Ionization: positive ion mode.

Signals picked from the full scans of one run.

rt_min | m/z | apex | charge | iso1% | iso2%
9.37 | 339.292 | 1.2e1 | - | - | -
9.37 | 263.249 | 8.1e0 | - | - | -
9.38 | 128.954 | 7.5e1 | - | - | -
9.38 | 186.964 | 6.6e1 | - | - | -
9.38 | 112.519 | 1.3e1 | - | - | -
9.39 | 115.968 | 3.1e1 | - | - | -
9.39 | 139.996 | 3.1e1 | - | - | -
9.39 | 169.979 | 3.3e1 | - | - | -
9.39 | 117.962 | 1.4e1 | - | - | -
9.40 | 100.016 | 1.0e1 | - | - | -
9.41 | 113.967 | 8.4e1 | - | - | -
9.41 | 145.954 | 9.1e0 | - | - | -
9.41 | 323.146 | 5.1e0 | - | - | -
9.42 | 139.992 | 3.4e1 | - | - | -
9.42 | 131.934 | 5.1e0 | - | - | -
9.43 | 143.960 | 2.6e1 | - | - | -
9.44 | 154.999 | 2.7e1 | - | - | -
9.44 | 156.960 | 9.1e0 | - | - | -
9.45 | 111.519 | 1.7e1 | - | - | -
9.45 | 114.077 | 1.1e1 | - | - | -
9.46 | 102.007 | 3.0e0 | - | - | -
9.48 | 169.986 | 2.2e1 | - | - | -
9.48 | 507.273 | 2.1e1 | - | - | -
9.48 | 156.998 | 9.1e0 | - | - | -
9.48 | 124.966 | 8.1e0 | - | - | -
9.50 | 449.270 | 5.0e1 | - | - | -
9.50 | 112.969 | 1.4e1 | - | - | -
9.50 | 110.016 | 2.9e1 | - | - | -
9.51 | 130.969 | 6.5e1 | - | - | -
9.51 | 1704.853 | 9.1e0 | - | - | -
9.51 | 124.966 | 8.1e0 | - | - | -
9.51 | 263.244 | 4.1e0 | - | - | -
9.52 | 113.967 | 7.2e1 | - | - | -
9.52 | 111.980 | 3.0e1 | - | - | -
9.52 | 139.015 | 6.1e0 | - | - | -
9.53 | 539.215 | 1.9e1 | - | - | -
9.54 | 508.271 | 1.0e1 | - | - | -
9.55 | 149.974 | 1.0e1 | - | - | -
9.56 | 141.966 | 7.3e1 | - | - | -
9.56 | 449.263 | 5.2e1 | - | - | -
9.56 | 112.521 | 1.2e1 | - | - | -
9.57 | 113.965 | 7.1e1 | - | - | -
9.57 | 182.985 | 2.9e1 | - | - | -
9.57 | 147.931 | 5.1e0 | - | - | -
9.58 | 186.960 | 5.7e1 | - | - | -
9.60 | 139.995 | 3.6e1 | - | - | -
9.60 | 538.204 | 2.4e1 | - | - | -
9.60 | 117.971 | 7.1e0 | - | - | -
9.61 | 241.888 | 2.9e1 | - | - | -
9.61 | 111.979 | 2.6e1 | - | - | -
9.61 | 112.960 | 2.1e1 | - | - | -
9.62 | 130.970 | 7.1e1 | - | - | -
9.62 | 128.955 | 6.4e1 | - | - | -
9.63 | 145.960 | 1.1e1 | - | - | -
9.64 | 114.073 | 9.1e0 | - | - | -
9.65 | 184.989 | 2.0e1 | - | - | -
9.65 | 1461.347 | 1.4e1 | - | - | -
9.66 | 141.967 | 7.7e1 | - | - | -
9.66 | 110.020 | 3.7e1 | - | - | -
9.66 | 147.959 | 1.1e1 | - | - | -
9.66 | 199.998 | 8.0e0 | - | - | -
9.67 | 337.266 | 1.6e1 | - | - | -
9.67 | 1705.028 | 1.1e1 | - | - | -
9.68 | 111.526 | 3.4e1 | - | - | -
9.68 | 115.969 | 3.2e1 | - | - | -
9.68 | 143.965 | 2.8e1 | - | - | -
9.69 | 140.999 | 2.2e1 | - | - | -
9.69 | 102.088 | 6.8e0 | - | - | -
9.69 | 109.027 | 4.6e0 | - | - | -
9.70 | 115.966 | 3.1e1 | - | - | -
9.70 | 182.990 | 2.2e1 | - | - | -
9.70 | 158.009 | 8.1e0 | - | - | -
9.71 | 113.967 | 8.1e1 | - | - | -
9.71 | 131.977 | 5.1e0 | - | - | -
9.73 | 141.962 | 7.6e1 | - | - | -
9.74 | 125.976 | 1.0e1 | - | - | -
9.75 | 303.894 | 1.2e1 | - | - | -
9.75 | 113.019 | 1.2e1 | - | - | -
9.75 | 102.095 | 8.1e0 | - | - | -
9.76 | 139.991 | 4.2e1 | - | - | -
9.76 | 117.953 | 1.4e1 | - | - | -
9.77 | 100.511 | 3.1e1 | - | - | -
9.77 | 129.951 | 7.1e0 | - | - | -
9.78 | 1461.530 | 1.6e1 | - | - | -
9.79 | 333.204 | 3.4e1 | - | - | -
9.79 | 539.219 | 8.1e0 | - | - | -
9.79 | 254.919 | 5.1e0 | - | - | -
9.82 | 101.071 | 9.1e0 | - | - | -
9.82 | 163.999 | 7.7e0 | - | - | -
9.83 | 137.983 | 7.1e0 | - | - | -
9.83 | 127.969 | 5.1e0 | - | - | -
9.83 | 112.958 | 2.0e1 | - | - | -
9.83 | 253.911 | 5.1e0 | - | - | -
9.83 | 282.222 | 3.0e0 | - | - | -
9.84 | 102.095 | 9.1e0 | - | - | -
9.85 | 142.980 | 1.1e1 | - | - | -
9.86 | 141.968 | 8.5e1 | - | - | -
9.86 | 538.179 | 1.1e1 | - | - | -
9.88 | 143.967 | 3.2e1 | - | - | -
9.88 | 109.016 | 4.1e0 | - | - | -
